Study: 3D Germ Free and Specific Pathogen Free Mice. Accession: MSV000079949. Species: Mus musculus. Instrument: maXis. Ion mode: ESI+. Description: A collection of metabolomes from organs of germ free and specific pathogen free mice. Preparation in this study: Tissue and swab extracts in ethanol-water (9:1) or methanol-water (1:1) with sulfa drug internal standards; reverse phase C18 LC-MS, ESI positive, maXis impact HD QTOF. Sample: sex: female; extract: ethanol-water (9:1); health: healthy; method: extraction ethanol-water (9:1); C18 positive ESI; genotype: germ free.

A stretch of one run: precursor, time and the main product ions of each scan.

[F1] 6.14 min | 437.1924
{"mz": [64.8817, 84.0808, 107.0793, 117.0791, 130.0632, 164.9194, 209.1194, 210.0835, 213.1138, 221.1479, 234.9915, 265.2714, 267.0323, 273.0919, 278.1012, 303.1219, 342.1831, 346.2325, 357.8726, 373.0302, 401.7943, 437.1937],
 "intensity": [8, 11, 8, 12, 9, 10, 10, 9, 10, 11, 8, 9, 9, 10, 10, 14, 10, 8, 8, 10, 8, 100]}

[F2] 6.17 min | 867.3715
{"mz": [140.0668, 188.0343, 209.1080, 210.2306, 263.0231, 333.1576, 365.2167, 414.2254, 419.0985, 437.1933, 438.1895, 452.4745, 453.1669, 453.2191, 454.1680, 455.1704, 456.1860, 562.1284, 599.6170, 623.3699, 723.2885, 791.1820],
 "intensity": [6, 8, 6, 6, 7, 6, 6, 6, 6, 12, 12, 6, 100, 9, 28, 15, 8, 6, 6, 6, 6, 7]}

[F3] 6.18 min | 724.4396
{"mz": [193.0804, 195.1048, 206.1264, 221.0092, 246.9260, 249.0671, 307.0827, 315.1538, 352.2059, 395.8005, 431.2141, 437.1902, 437.2493, 438.1632, 438.1965, 447.6731, 453.1807, 453.2505, 475.1686, 529.9924, 614.1608, 695.3840],
 "intensity": [8, 10, 9, 8, 9, 12, 9, 10, 11, 9, 9, 100, 12, 10, 45, 9, 9, 9, 8, 10, 8, 9]}

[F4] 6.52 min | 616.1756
{"mz": [103.0495, 120.9675, 124.0809, 200.1515, 237.1173, 253.1274, 264.7701, 285.1367, 388.2558, 435.8539, 442.8161, 492.7872, 505.1755, 519.1389, 540.1035, 542.1612, 557.1631, 557.2387, 595.7051, 614.1686, 614.2064, 616.1714],
 "intensity": [10, 12, 14, 13, 9, 11, 9, 11, 11, 12, 12, 10, 10, 10, 11, 15, 39, 11, 10, 17, 10, 100]}

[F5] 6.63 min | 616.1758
{"mz": [129.0542, 134.0884, 204.0712, 267.2211, 271.1772, 294.8448, 347.1842, 358.3960, 369.8433, 469.1047, 484.1151, 495.0758, 498.1400, 543.3423, 553.4482, 556.1775, 557.1596, 558.1671, 558.6418, 567.5806, 614.1880, 616.1788],
 "intensity": [4, 7, 4, 5, 5, 5, 4, 4, 4, 4, 4, 6, 7, 4, 5, 4, 36, 10, 5, 5, 8, 100]}

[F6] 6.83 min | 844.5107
{"mz": [104.1110, 164.9119, 175.1360, 184.0761, 256.1980, 280.0940, 297.1737, 347.2137, 360.7064, 433.1854, 459.2518, 461.4808, 478.3198, 497.3427, 503.0956, 518.2605, 518.3192, 519.3279, 535.1946, 616.1626, 635.2008, 749.3730],
 "intensity": [42, 12, 12, 23, 12, 11, 16, 14, 13, 12, 35, 12, 12, 12, 12, 12, 100, 24, 13, 17, 14, 12]}

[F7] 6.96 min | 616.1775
{"mz": [87.0430, 107.0898, 184.0708, 246.8638, 301.1346, 303.1871, 312.2461, 319.2207, 321.3992, 322.2693, 339.1935, 347.2276, 386.8355, 429.8658, 475.2054, 521.2610, 557.1614, 559.1826, 579.3193, 613.1963, 614.1733, 616.1745],
 "intensity": [12, 13, 14, 11, 14, 11, 12, 15, 11, 10, 13, 11, 11, 12, 11, 11, 16, 11, 11, 11, 11, 100]}

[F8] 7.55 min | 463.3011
{"mz": [125.0261, 156.0735, 157.0862, 158.9227, 164.9233, 172.9492, 177.0910, 186.0933, 196.1337, 242.9380, 243.1209, 257.1091, 323.2514, 337.2867, 345.2722, 377.1918, 378.1392, 415.2177, 419.2538, 442.0974, 461.2678, 463.3044],
 "intensity": [11, 12, 13, 12, 10, 11, 11, 10, 12, 11, 11, 12, 12, 12, 11, 11, 19, 11, 12, 11, 12, 100]}

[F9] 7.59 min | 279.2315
{"mz": [93.0346, 104.8554, 105.0733, 109.0281, 111.0402, 120.0876, 121.0283, 121.0318, 123.1198, 129.0770, 136.9301, 149.0231, 150.0322, 157.1038, 167.0352, 179.0836, 180.0955, 191.0798, 218.1129, 219.1136, 222.0925, 237.0810],
 "intensity": [16, 6, 7, 7, 7, 8, 11, 14, 6, 8, 7, 100, 8, 8, 6, 8, 6, 7, 6, 6, 6, 6]}

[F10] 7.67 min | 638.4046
{"mz": [86.0979, 125.0038, 125.0594, 164.9275, 178.8332, 184.0734, 185.0849, 232.9153, 259.1115, 261.1923, 307.2225, 315.1987, 319.2788, 323.2595, 338.0926, 343.2193, 344.9694, 363.2505, 365.1906, 373.9222, 419.1114, 549.3551],
 "intensity": [6, 7, 6, 6, 7, 100, 7, 8, 6, 6, 6, 11, 7, 6, 6, 8, 7, 10, 10, 6, 6, 6]}

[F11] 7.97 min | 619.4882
{"mz": [64.9970, 109.1004, 127.0072, 183.0977, 184.0727, 230.0416, 256.8185, 261.0695, 267.3149, 291.2246, 296.8889, 309.0990, 317.1150, 321.2375, 322.2529, 349.2422, 364.2823, 365.1896, 366.3149, 425.2202, 447.3572, 559.2753],
 "intensity": [13, 13, 12, 15, 100, 13, 13, 15, 12, 14, 16, 11, 12, 33, 17, 14, 13, 14, 13, 14, 14, 12]}

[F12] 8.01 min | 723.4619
{"mz": [105.0711, 153.1301, 184.0741, 196.8608, 312.9804, 313.1774, 319.2260, 323.1399, 336.2562, 339.0578, 359.2620, 365.1965, 371.1720, 383.2507, 395.1936, 423.1003, 425.2124, 425.2747, 425.3235, 426.2152, 427.2104, 471.2252],
 "intensity": [6, 6, 14, 6, 6, 6, 6, 6, 6, 6, 6, 6, 7, 6, 6, 6, 100, 12, 8, 38, 10, 6]}

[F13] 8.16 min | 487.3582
{"mz": [121.0702, 122.1069, 123.0798, 136.1215, 137.1136, 142.9635, 145.1249, 149.0520, 163.0359, 217.0786, 217.1607, 233.0757, 243.1731, 251.2080, 271.2195, 311.2635, 354.8370, 369.1895, 371.1667, 430.0300, 485.3575, 487.3589],
 "intensity": [9, 8, 11, 8, 8, 8, 8, 9, 12, 8, 9, 7, 8, 10, 9, 7, 9, 8, 10, 8, 10, 100]}

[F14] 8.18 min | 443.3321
{"mz": [107.0896, 121.0702, 163.0079, 163.1488, 164.1214, 172.9881, 176.9901, 184.0783, 209.1309, 241.0051, 256.1787, 261.1018, 264.1719, 269.9671, 298.2882, 306.2123, 334.0942, 351.2290, 375.1949, 377.3735, 399.2365, 443.3354],
 "intensity": [13, 12, 11, 12, 14, 8, 11, 12, 10, 13, 11, 11, 10, 8, 14, 12, 9, 10, 10, 11, 10, 100]}

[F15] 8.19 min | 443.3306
{"mz": [81.0716, 129.0495, 139.0030, 142.9396, 147.0782, 164.8811, 167.1272, 183.1220, 188.1567, 200.0725, 205.1969, 217.1576, 219.1276, 235.2017, 257.0989, 259.1588, 299.2501, 334.1703, 335.2177, 341.0257, 369.8427, 443.3326],
 "intensity": [8, 10, 7, 11, 11, 7, 7, 8, 10, 7, 7, 7, 8, 8, 7, 9, 8, 7, 7, 7, 8, 100]}

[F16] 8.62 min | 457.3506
{"mz": [109.1091, 137.1069, 155.0550, 166.0475, 183.0553, 184.0706, 185.0130, 193.0863, 209.0739, 231.1320, 261.1153, 276.0009, 276.3313, 285.9265, 306.8626, 324.3211, 357.1506, 379.2302, 393.2782, 405.3414, 455.3464, 457.3494],
 "intensity": [8, 9, 10, 9, 10, 10, 8, 10, 10, 10, 8, 8, 9, 8, 8, 8, 13, 11, 11, 13, 8, 100]}

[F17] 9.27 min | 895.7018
{"mz": [86.0961, 168.0952, 175.9527, 184.0739, 224.0132, 253.0581, 280.8400, 285.1504, 285.2410, 312.0354, 377.2736, 378.3061, 383.2744, 385.1563, 477.0777, 487.5067, 534.3173, 537.3939, 537.4805, 538.3997, 539.3986, 551.3229],
 "intensity": [5, 4, 6, 8, 4, 6, 4, 4, 5, 7, 5, 5, 5, 5, 4, 4, 5, 100, 6, 44, 16, 5]}

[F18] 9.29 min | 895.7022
{"mz": [163.1223, 310.1768, 315.1222, 336.9892, 344.2199, 345.1980, 377.1615, 378.2738, 380.2445, 385.2287, 504.6887, 525.9047, 537.3929, 537.4927, 538.3944, 538.4572, 539.4033, 555.6481, 571.3611, 593.0640, 633.5086, 892.5747],
 "intensity": [7, 11, 11, 9, 8, 8, 9, 13, 10, 7, 9, 8, 100, 8, 49, 14, 19, 9, 8, 9, 8, 7]}

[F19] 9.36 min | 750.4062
{"mz": [95.0179, 146.9870, 153.0933, 159.1133, 184.0706, 286.8413, 291.0909, 330.0992, 339.2924, 383.2160, 421.0874, 425.3034, 493.7899, 537.4003, 606.5840, 684.3997, 709.3774, 709.4653, 710.3790, 711.3793, 712.3862, 713.3619],
 "intensity": [18, 22, 14, 15, 41, 14, 16, 14, 14, 16, 14, 14, 15, 19, 14, 15, 100, 16, 74, 79, 21, 19]}

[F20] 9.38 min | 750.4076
{"mz": [109.1028, 184.0737, 209.0853, 230.1447, 231.1651, 235.0224, 254.8224, 321.2566, 333.2632, 425.3319, 465.3667, 537.3973, 537.4739, 605.5463, 606.5542, 707.5145, 709.3815, 710.3824, 711.3832, 712.3748, 712.4099, 746.8511],
 "intensity": [12, 19, 10, 11, 12, 13, 12, 11, 10, 10, 11, 28, 11, 19, 14, 17, 100, 45, 57, 17, 19, 20]}

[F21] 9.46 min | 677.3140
{"mz": [124.0857, 142.1689, 157.0392, 231.1203, 267.1017, 277.1783, 287.0271, 317.1732, 341.1888, 348.2527, 375.2734, 401.1787, 407.3175, 408.8957, 435.3492, 537.3905, 538.4016, 539.3433, 539.4048, 541.4597, 607.3885, 674.5149],
 "intensity": [14, 12, 12, 12, 12, 12, 13, 12, 14, 13, 13, 14, 21, 13, 12, 100, 56, 14, 14, 14, 14, 13]}

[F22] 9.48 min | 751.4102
{"mz": [104.1118, 147.1150, 167.0687, 177.1203, 184.0761, 203.1356, 233.0765, 237.1608, 282.2714, 339.2966, 417.2136, 537.3948, 538.3964, 603.3530, 622.4219, 707.4523, 709.3820, 709.4781, 709.5678, 710.3854, 711.3815, 712.3844],
 "intensity": [13, 11, 12, 13, 19, 11, 13, 13, 11, 19, 13, 31, 33, 12, 12, 11, 100, 14, 13, 55, 73, 29]}

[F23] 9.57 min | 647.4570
{"mz": [110.0516, 130.0974, 133.0914, 145.0844, 146.0918, 147.1157, 147.1460, 159.1107, 195.1716, 282.2809, 295.3093, 311.1861, 347.1780, 368.1251, 374.1797, 374.2450, 404.3372, 441.2926, 563.3942, 591.3873, 645.4526, 647.4573],
 "intensity": [14, 14, 16, 16, 14, 13, 14, 13, 14, 15, 14, 15, 15, 14, 14, 14, 14, 25, 14, 20, 17, 100]}

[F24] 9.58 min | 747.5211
{"mz": [85.1029, 109.1027, 137.1348, 184.0746, 197.0757, 230.1356, 230.2562, 311.2960, 361.3185, 537.3946, 538.4010, 539.3973, 563.5248, 617.9506, 626.3497, 665.4319, 709.3762, 710.3721, 711.3822, 744.5893, 745.5116, 747.5140],
 "intensity": [17, 23, 16, 93, 30, 15, 18, 20, 17, 34, 38, 22, 14, 16, 15, 14, 100, 63, 21, 14, 17, 32]}

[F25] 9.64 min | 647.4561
{"mz": [110.0910, 130.0972, 132.1030, 136.0612, 147.0783, 149.1370, 169.1093, 206.2576, 245.1330, 292.1212, 305.2114, 311.3014, 334.1996, 347.1712, 393.2852, 441.2926, 442.3348, 513.4249, 537.3986, 587.4491, 591.4047, 647.4551],
 "intensity": [12, 14, 18, 11, 11, 12, 13, 13, 10, 17, 11, 12, 10, 13, 11, 21, 10, 14, 11, 11, 14, 100]}

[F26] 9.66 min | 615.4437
{"mz": [89.0592, 133.0890, 143.0207, 161.0119, 162.9396, 165.0908, 179.0059, 179.1442, 205.1431, 247.2042, 273.2205, 311.2983, 317.1157, 331.1581, 335.2666, 341.1292, 352.3107, 455.3566, 612.3252, 613.3473, 613.5574, 615.4401],
 "intensity": [8, 11, 8, 8, 9, 9, 8, 8, 7, 8, 8, 16, 8, 8, 8, 10, 7, 11, 8, 10, 8, 100]}

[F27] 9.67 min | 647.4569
{"mz": [86.0960, 111.0799, 130.0928, 132.1073, 133.1005, 147.1219, 161.1330, 175.9605, 197.0729, 291.1056, 311.2948, 321.2316, 347.1854, 367.2179, 401.2213, 441.2955, 442.3103, 459.3654, 591.3929, 635.5469, 645.3464, 647.4547],
 "intensity": [12, 19, 13, 22, 14, 15, 12, 17, 14, 24, 16, 12, 14, 16, 13, 21, 23, 16, 13, 14, 15, 100]}

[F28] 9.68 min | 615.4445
{"mz": [69.9170, 111.0780, 124.0811, 182.0884, 188.1001, 203.1270, 222.9466, 231.1503, 260.9484, 264.0498, 301.2557, 333.2019, 336.2058, 359.7187, 372.2447, 448.3011, 507.3368, 570.4313, 611.8687, 612.3999, 613.8174, 615.4434],
 "intensity": [11, 9, 8, 8, 10, 9, 9, 9, 8, 10, 8, 13, 8, 8, 8, 8, 8, 8, 11, 8, 8, 100]}

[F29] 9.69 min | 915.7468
{"mz": [176.0689, 223.0713, 328.2458, 329.2133, 330.2101, 365.3125, 381.3353, 383.4499, 389.8955, 399.2106, 399.3286, 401.2003, 401.3409, 402.3450, 403.3190, 403.4029, 497.2728, 515.4417, 537.3965, 537.4811, 539.3655, 911.5593],
 "intensity": [3, 4, 3, 6, 4, 4, 3, 3, 4, 7, 9, 3, 100, 22, 13, 4, 4, 4, 13, 4, 3, 4]}

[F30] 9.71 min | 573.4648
{"mz": [100.9556, 124.0942, 133.0875, 136.0568, 143.0172, 143.9780, 219.2134, 239.1205, 273.1548, 291.1938, 301.1277, 329.2040, 333.1761, 410.3228, 416.1254, 431.2764, 431.3961, 441.3243, 523.3599, 571.3124, 571.4186, 571.5308],
 "intensity": [8, 10, 12, 10, 8, 8, 12, 8, 9, 10, 9, 8, 8, 8, 8, 9, 8, 9, 9, 10, 100, 9]}

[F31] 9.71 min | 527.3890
{"mz": [111.1197, 115.0236, 118.0622, 121.1010, 125.1394, 142.9566, 154.1626, 158.0893, 165.0933, 185.1142, 187.1496, 197.0772, 203.0587, 233.2187, 247.0918, 271.3148, 312.2917, 382.3253, 446.3959, 486.3397, 525.3560, 527.3964],
 "intensity": [11, 11, 13, 15, 15, 16, 14, 15, 16, 13, 11, 11, 14, 14, 11, 11, 13, 11, 11, 11, 13, 100]}

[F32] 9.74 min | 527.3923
{"mz": [104.9977, 122.8374, 143.0194, 165.1315, 165.1647, 179.1468, 187.0815, 198.0814, 213.2242, 227.1987, 241.2799, 271.1346, 273.2762, 284.2512, 317.1792, 421.3643, 451.1920, 473.3678, 483.2056, 508.3885, 525.2821, 527.3912],
 "intensity": [9, 9, 7, 8, 9, 9, 8, 7, 8, 8, 8, 8, 13, 9, 8, 8, 8, 8, 7, 8, 10, 100]}

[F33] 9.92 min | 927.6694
{"mz": [413.2654, 413.3377, 488.9819, 537.3953, 538.3977, 539.3976],
 "intensity": [6, 4, 3, 100, 26, 11]}

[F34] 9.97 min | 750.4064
{"mz": [65.9815, 107.0506, 109.1015, 121.1052, 147.1217, 214.1394, 361.2349, 385.2873, 386.2643, 391.2891, 413.2727, 426.7755, 433.3175, 483.1223, 690.5224, 691.5675, 709.3757, 709.4677, 710.3787, 711.3785, 712.3920, 713.3934],
 "intensity": [16, 16, 15, 27, 17, 19, 15, 23, 17, 15, 20, 18, 16, 15, 17, 15, 100, 17, 62, 51, 24, 27]}

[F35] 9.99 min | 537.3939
{"mz": [99.0829, 123.0843, 124.1208, 129.0723, 191.1024, 199.0563, 253.0358, 253.1211, 255.2635, 256.2681, 283.3003, 315.1223, 349.4212, 367.1112, 381.8062, 392.3558, 393.3093, 426.7866, 492.3594, 535.3268, 535.4892, 537.3922],
 "intensity": [11, 10, 12, 8, 8, 8, 8, 10, 9, 8, 8, 9, 8, 8, 8, 12, 8, 9, 9, 24, 8, 100]}

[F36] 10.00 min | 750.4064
{"mz": [115.0717, 158.0618, 163.0005, 178.1399, 184.0752, 199.0871, 205.1944, 223.9446, 237.1480, 290.1600, 301.1587, 327.0291, 338.3352, 415.9753, 709.3779, 709.5618, 710.3852, 711.3758, 712.3777, 713.3887, 747.5122, 747.5645],
 "intensity": [15, 12, 11, 11, 22, 11, 13, 11, 12, 12, 12, 11, 12, 11, 100, 13, 43, 52, 26, 12, 16, 12]}

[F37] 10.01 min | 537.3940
{"mz": [107.0879, 112.0774, 139.1207, 140.0742, 147.0232, 155.0723, 166.0732, 233.0429, 239.1238, 254.1282, 256.2655, 282.2820, 301.1439, 318.7961, 325.1737, 328.4042, 343.9845, 347.2588, 371.1615, 535.3126, 535.3823, 537.3986],
 "intensity": [15, 13, 15, 18, 17, 13, 17, 13, 13, 13, 13, 21, 16, 16, 13, 16, 13, 15, 15, 13, 13, 100]}

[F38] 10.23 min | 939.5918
{"mz": [87.0467, 126.0952, 279.1668, 307.0238, 329.0165, 473.2428, 490.0863, 492.2802, 527.3017, 528.3016, 532.2651, 545.1371, 546.4514, 637.2986, 654.9157, 694.3764, 732.4156, 844.5505, 936.6436, 937.2799, 937.6478, 939.5981],
 "intensity": [8, 7, 8, 7, 8, 7, 7, 8, 10, 8, 8, 8, 7, 10, 7, 14, 8, 7, 8, 8, 9, 100]}

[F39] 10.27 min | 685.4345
{"mz": [130.1608, 133.0912, 133.1073, 179.0457, 199.1095, 205.1174, 224.0218, 253.0704, 319.2642, 321.1387, 321.2492, 343.2653, 361.3182, 371.1631, 399.2049, 405.2766, 414.2659, 495.2613, 496.2748, 660.4666, 683.4426, 685.4341],
 "intensity": [5, 5, 5, 4, 4, 4, 5, 4, 5, 5, 4, 4, 4, 4, 4, 5, 4, 6, 6, 4, 10, 100]}

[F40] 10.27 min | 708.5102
{"mz": [165.0881, 184.0784, 221.0151, 231.1679, 253.1178, 265.1065, 291.1494, 371.1578, 484.7230, 495.2657, 537.3931, 551.3237, 552.3396, 607.3856, 608.3889, 609.4113, 663.4462, 664.4599, 665.4550, 667.6432, 706.4435, 708.5143],
 "intensity": [22, 15, 12, 13, 13, 12, 13, 17, 15, 28, 15, 68, 15, 100, 33, 15, 74, 54, 13, 12, 15, 16]}

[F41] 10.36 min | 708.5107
{"mz": [123.9591, 209.0794, 371.1561, 439.1910, 495.2659, 495.3570, 496.2710, 497.2777, 551.1357, 551.3281, 552.3349, 553.3328, 553.4036, 607.3895, 608.3940, 608.4727, 609.3976, 610.3970, 663.4514, 664.4556, 665.4543, 687.4668],
 "intensity": [5, 5, 5, 10, 49, 5, 30, 6, 5, 77, 35, 9, 6, 100, 37, 8, 8, 7, 77, 45, 13, 6]}

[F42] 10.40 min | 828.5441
{"mz": [80.9572, 107.9637, 124.0901, 162.0994, 163.0967, 165.1124, 166.0679, 166.0976, 167.0980, 168.1106, 184.0720, 311.2948, 342.1028, 355.0659, 361.2845, 371.1596, 410.2221, 481.2024, 590.3033, 625.4694, 685.4341, 686.4274],
 "intensity": [7, 6, 8, 7, 6, 26, 6, 100, 19, 6, 8, 6, 6, 6, 6, 6, 6, 6, 6, 6, 9, 6]}

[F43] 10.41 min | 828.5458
{"mz": [54.0629, 124.0874, 125.0949, 159.1081, 161.1506, 165.1127, 165.1532, 166.0973, 166.1626, 167.0938, 167.1001, 172.1031, 177.1384, 184.0749, 217.0759, 248.0300, 294.9472, 608.4061, 629.4926, 663.4265, 685.4318, 685.5073],
 "intensity": [10, 27, 9, 9, 12, 26, 10, 100, 11, 19, 14, 9, 9, 15, 9, 9, 9, 9, 9, 11, 24, 11]}

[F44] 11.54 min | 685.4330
{"mz": [82.9454, 135.0105, 143.1417, 188.0150, 205.1073, 223.0883, 225.1089, 233.1241, 315.1664, 330.1924, 341.7897, 371.1555, 373.2374, 385.2920, 428.1850, 478.9628, 483.0303, 498.1360, 541.3046, 683.3688, 683.4340, 685.4335],
 "intensity": [13, 11, 13, 12, 14, 11, 13, 12, 12, 12, 13, 11, 14, 12, 12, 13, 14, 15, 12, 20, 24, 100]}

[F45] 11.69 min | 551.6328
{"mz": [85.0645, 89.0650, 90.9821, 97.1065, 123.0448, 186.0854, 193.0781, 206.9811, 233.0400, 263.0205, 285.1238, 287.0032, 294.1767, 298.3428, 334.2841, 340.1391, 357.2648, 380.9356, 385.2075, 403.2872, 548.3432, 551.6268],
 "intensity": [18, 21, 21, 22, 18, 33, 20, 19, 19, 20, 20, 19, 20, 27, 22, 19, 20, 23, 19, 24, 18, 100]}

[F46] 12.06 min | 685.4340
{"mz": [113.1316, 124.0867, 155.1831, 158.9673, 189.1640, 203.1271, 244.1967, 255.1231, 255.2183, 278.2334, 340.2035, 345.1982, 373.1151, 400.2532, 441.1809, 481.2838, 488.2777, 495.3663, 514.0773, 615.0169, 683.4129, 685.4314],
 "intensity": [10, 10, 11, 10, 12, 12, 10, 10, 9, 11, 10, 10, 10, 10, 10, 10, 10, 10, 11, 10, 10, 100]}

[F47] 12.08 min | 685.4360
{"mz": [138.9589, 182.0830, 217.1055, 244.8505, 248.0647, 283.1602, 302.0393, 345.2428, 351.2336, 358.1594, 388.3269, 431.2892, 444.0391, 453.2641, 467.2644, 522.7466, 534.0970, 586.5236, 619.0536, 619.5334, 669.6542, 685.4341],
 "intensity": [12, 10, 10, 10, 11, 10, 12, 10, 12, 10, 11, 11, 14, 10, 13, 11, 12, 10, 11, 10, 11, 100]}

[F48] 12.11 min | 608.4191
{"mz": [72.9238, 127.1061, 155.1118, 171.0141, 198.8573, 243.2944, 249.1521, 254.2769, 257.0644, 282.3114, 283.3207, 312.1020, 336.0231, 385.1913, 406.9795, 429.3754, 465.5253, 520.5812, 538.6127, 589.0194, 606.6704, 608.4211],
 "intensity": [15, 12, 13, 12, 16, 12, 13, 15, 14, 52, 16, 13, 13, 13, 11, 12, 14, 16, 12, 12, 12, 100]}

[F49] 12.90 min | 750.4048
{"mz": [83.0615, 170.9681, 275.1461, 283.2637, 310.9654, 356.1156, 356.7649, 373.2307, 408.0190, 429.3962, 483.7613, 491.3414, 556.8302, 631.4496, 709.2606, 709.3773, 709.4798, 710.3796, 711.3802, 712.3749, 713.3437, 746.8443],
 "intensity": [8, 7, 9, 7, 7, 10, 7, 8, 8, 7, 8, 7, 7, 7, 8, 100, 9, 41, 47, 19, 9, 7]}

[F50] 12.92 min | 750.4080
{"mz": [132.9881, 198.0262, 216.9156, 217.0943, 223.1637, 311.1205, 348.9692, 387.2199, 619.0549, 693.3806, 709.3820, 710.3876, 710.4719, 711.3801, 712.3888, 713.3787, 725.1583, 746.8245, 747.5649, 747.8484, 748.5164, 748.8644],
 "intensity": [6, 6, 9, 7, 6, 6, 6, 6, 6, 6, 100, 59, 8, 48, 32, 10, 6, 6, 6, 14, 6, 6]}

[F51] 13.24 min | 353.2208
{"mz": [99.0929, 107.0672, 124.0898, 125.1639, 126.1331, 128.1031, 148.0870, 149.0696, 149.0926, 150.0611, 166.8424, 172.0797, 189.1127, 193.0916, 216.9238, 228.1467, 230.1399, 231.1364, 232.1423, 257.1281, 295.1283, 298.1720],
 "intensity": [13, 25, 33, 13, 11, 13, 100, 14, 11, 14, 11, 15, 16, 12, 14, 14, 72, 11, 13, 13, 11, 13]}

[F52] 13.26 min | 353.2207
{"mz": [120.9504, 124.0872, 140.1285, 148.0872, 149.0696, 149.0928, 172.1010, 173.1326, 186.9951, 188.1167, 189.1214, 190.1040, 191.0892, 213.1109, 213.1525, 214.2567, 229.1452, 230.1401, 231.1432, 231.1899, 232.1264, 295.1496],
 "intensity": [10, 11, 9, 82, 15, 10, 11, 11, 14, 12, 8, 10, 13, 18, 11, 10, 8, 100, 20, 10, 10, 11]}
